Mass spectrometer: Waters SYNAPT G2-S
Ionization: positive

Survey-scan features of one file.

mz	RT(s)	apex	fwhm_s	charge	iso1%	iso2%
496.769	206	7.0e2	51	-	-	-
394.790	206	5.0e2	9	-	-	-
556.706	207	1.4e3	70	-	-	-
534.724	207	1.4e3	70	-	-	-
526.762	207	1.2e3	57	-	-	-
786.647	207	1.0e3	46	-	-	-
906.597	207	6.0e2	30	-	-	-
257.092	207	5.5e2	16	-	-	-
212.092	208	1.2e3	13	-	-	-
646.713	208	9.2e2	12	-	-	-
780.633	208	7.6e2	36	-	-	-
518.752	209	1.6e3	69	-	-	-
326.132	210	2.2e3	10	1	18	-
406.815	210	1.3e3	59	-	-	-
420.788	210	1.3e3	54	-	-	-
246.145	210	8.2e2	13	-	-	-
398.202	210	5.4e2	11	-	-	-
382.836	211	3.3e3	88	-	-	-
268.127	211	1.6e3	10	-	-	-
221.092	212	4.5e3	36	-	-	-
175.087	212	1.8e3	34	-	-	-
392.793	212	1.7e3	58	-	-	-
215.139	212	1.6e3	31	1	17	-
255.131	212	1.1e3	8	-	-	-
158.060	212	8.1e2	32	-	-	-
146.060	212	6.7e2	9	-	-	-
302.081	212	5.5e2	16	-	-	-
524.767	213	6.0e3	79	-	-	-
233.150	213	2.8e3	9	1	12	-
398.802	213	2.4e3	98	-	-	-
414.775	213	2.2e3	68	-	-	-
286.866	213	1.0e3	94	-	-	-
143.118	213	9.7e2	6	-	-	-
189.124	213	9.1e2	10	-	-	-
130.057	214	6.7e2	10	-	-	-
261.087	215	1.8e3	16	1	20	-
308.121	215	1.3e3	26	-	-	-
376.172	215	1.2e3	8	-	-	-
504.772	215	5.0e2	51	-	-	-
243.074	216	6.2e2	45	-	-	-
404.819	217	7.3e3	112	-	-	-
237.087	217	8.1e2	12	-	-	-
884.616	218	7.4e2	37	-	-	-
698.636	218	5.6e2	57	-	-	-
283.126	219	2.8e3	9	-	-	-
197.128	219	2.2e3	13	1	13	-
660.684	219	1.0e3	46	-	-	-
256.093	219	9.7e2	8	-	-	-
361.197	219	7.2e2	19	-	-	-
236.066	219	7.1e2	11	-	-	-
244.137	220	9.8e2	13	-	-	-
364.160	220	9.7e2	33	-	-	-
666.698	220	9.2e2	34	-	-	-
261.143	220	7.3e2	14	-	-	-
295.166	221	1.1e3	15	-	-	-
161.096	221	7.0e2	48	-	-	-
316.150	221	6.0e2	19	-	-	-
306.106	222	2.9e3	10	1	12	-
379.207	222	1.6e3	22	-	-	-
432.244	222	1.2e3	16	1	26	-
288.149	222	9.9e2	9	-	-	-
199.108	222	7.4e2	24	-	-	-
269.111	223	5.3e3	11	-	-	-
334.161	223	1.8e3	18	1	20	-
356.142	223	1.7e3	22	-	-	-
247.129	225	7.6e3	11	1	14	-
166.080	225	9.6e2	13	-	-	-
384.138	225	9.3e2	8	-	-	-
154.932	225	8.8e2	117	-	-	-
342.155	225	7.6e2	10	-	-	-
362.156	225	6.9e2	9	-	-	-
343.187	225	6.8e2	19	-	-	-
215.016	225	6.3e2	51	-	-	-
491.198	225	6.2e2	11	-	-	-
513.181	225	5.9e2	13	-	-	-
200.115	225	5.3e2	18	-	-	-
360.844	226	7.6e2	12	-	-	-
317.219	226	5.2e2	10	-	-	-
478.105	226	5.1e2	12	-	-	-
118.086	227	3.4e3	115	-	-	-
278.853	227	1.5e3	68	-	-	-
403.230	227	1.0e3	9	-	-	-
275.103	227	5.6e2	8	-	-	-
214.869	227	5.3e2	14	-	-	-
282.139	228	5.9e2	6	-	-	-
720.618	228	5.5e2	30	-	-	-
351.125	228	5.3e2	25	-	-	-
389.240	229	5.4e2	11	-	-	-
264.123	230	2.0e3	22	1	26	-
242.150	230	1.5e3	9	-	-	-
289.118	230	6.7e2	14	-	-	-
328.139	231	6.3e3	26	-	-	-
256.176	231	4.5e3	10	1	13	-
350.121	231	2.0e3	19	-	-	-
347.133	231	6.6e2	19	-	-	-
260.161	231	6.4e2	13	-	-	-
292.118	232	3.5e3	24	1	27	-
286.176	233	1.1e3	13	-	-	-
225.122	233	1.1e3	12	-	-	-
416.773	233	5.3e2	13	-	-	-
329.142	234	1.2e3	27	-	-	-
203.140	234	1.0e3	8	-	-	-
355.161	235	2.2e3	7	-	-	-
326.132	235	1.1e3	9	-	-	-
546.749	235	1.0e3	58	-	-	-
147.077	235	9.3e2	12	-	-	-
377.143	236	4.2e3	8	-	-	-
256.871	236	8.2e2	63	-	-	-
176.091	236	5.2e2	10	-	-	-
209.129	237	1.5e3	11	-	-	-
433.193	237	6.3e2	23	-	-	-
272.162	237	5.4e2	10	-	-	-
376.171	238	1.9e3	5	-	-	-
504.171	238	1.0e3	7	-	-	-
482.187	239	1.5e3	10	1	26	-
455.176	239	6.9e2	8	-	-	-
224.128	240	1.0e3	109	-	-	-
312.134	240	9.8e2	22	-	-	-
130.056	240	6.4e2	28	-	-	-
238.119	240	5.3e2	8	-	-	-
340.148	241	1.3e3	35	-	-	-
143.118	241	1.2e3	10	-	-	-
239.959	241	8.4e2	34	-	-	-
211.993	241	6.8e2	17	-	-	-
211.106	242	5.9e3	9	1	11	-
189.124	242	2.1e3	9	1	15	-
318.166	242	1.3e3	17	-	-	-
444.988	242	5.0e2	8	-	-	-
136.922	243	1.4e3	124	-	-	-
265.079	243	1.1e3	9	-	-	-
469.191	243	5.8e2	12	-	-	-
229.155	245	7.9e3	13	1	16	-
168.029	245	2.7e3	36	-	-	-
152.057	245	1.1e3	12	-	-	-
335.135	245	7.4e2	8	-	-	-
341.899	245	7.2e2	41	-	-	-
425.165	245	6.6e2	16	-	-	-
384.833	245	6.4e2	9	-	-	-
375.187	246	3.5e3	10	-	-	-
397.169	246	3.1e3	9	-	-	-
380.143	246	1.1e3	22	1	20	-
193.930	246	6.6e2	15	-	-	-
221.949	247	1.2e3	31	-	-	-
447.207	247	9.7e2	13	-	-	-
171.149	247	8.6e2	76	-	-	-
437.060	247	8.1e2	10	-	-	-
259.128	247	5.5e2	20	-	-	-
190.011	248	2.6e3	43	-	-	-
447.148	248	5.1e2	7	-	-	-
120.081	249	3.9e3	11	-	-	-
333.192	249	3.1e3	8	1	26	-
277.118	249	1.3e3	11	-	-	-
262.975	249	1.2e3	24	-	-	-
249.085	250	4.4e3	12	1	13	-
233.150	250	3.8e3	8	1	11	-
227.102	250	1.5e3	12	-	-	-
148.061	250	1.4e3	11	-	-	-
383.057	250	1.4e3	14	-	-	-
354.165	250	9.1e2	13	-	-	-
255.132	251	1.6e3	9	-	-	-
355.197	251	1.5e3	19	1	32	-
281.150	251	1.3e3	11	-	-	-
341.896	251	8.2e2	6	-	-	-
177.127	251	5.9e2	126	-	-	-
398.153	252	4.9e3	8	1	14	-
376.171	252	3.9e3	8	1	27	-
166.917	252	6.9e2	86	-	-	-
432.200	252	5.5e2	6	-	-	-
358.161	253	8.1e2	12	-	-	-
440.250	255	8.5e2	26	1	24	-
137.046	255	7.2e2	10	-	-	-
122.023	256	5.4e2	25	-	-	-
502.992	256	5.2e2	5	-	-	-
333.105	257	4.4e3	8	1	18	-
182.081	257	3.9e3	10	1	13	-
166.086	257	1.8e3	9	-	-	-
183.113	257	1.4e3	8	-	-	-
136.076	257	1.4e3	18	-	-	-
294.097	257	1.3e3	7	-	-	-
187.108	257	1.1e3	7	-	-	-
165.055	257	7.4e2	10	-	-	-
409.208	257	6.2e2	9	-	-	-
230.115	257	5.1e2	8	-	-	-
229.118	258	3.8e3	11	-	-	-
212.092	258	2.2e3	10	-	-	-
141.103	258	1.3e3	11	-	-	-
411.041	258	9.0e2	9	-	-	-
162.056	258	8.4e2	10	-	-	-
454.192	258	5.0e2	7	-	-	-
389.059	259	1.3e3	8	-	-	-
429.188	259	8.7e2	10	-	-	-
304.149	259	7.4e2	11	-	-	-
399.016	259	6.2e2	8	-	-	-
509.008	259	5.5e2	11	-	-	-
420.997	259	5.4e2	8	-	-	-
412.175	259	5.3e2	7	-	-	-
427.180	259	5.2e2	33	-	-	-
298.137	259	5.0e2	22	-	-	-
276.171	260	6.1e2	24	-	-	-
539.159	261	2.4e3	7	1	24	-
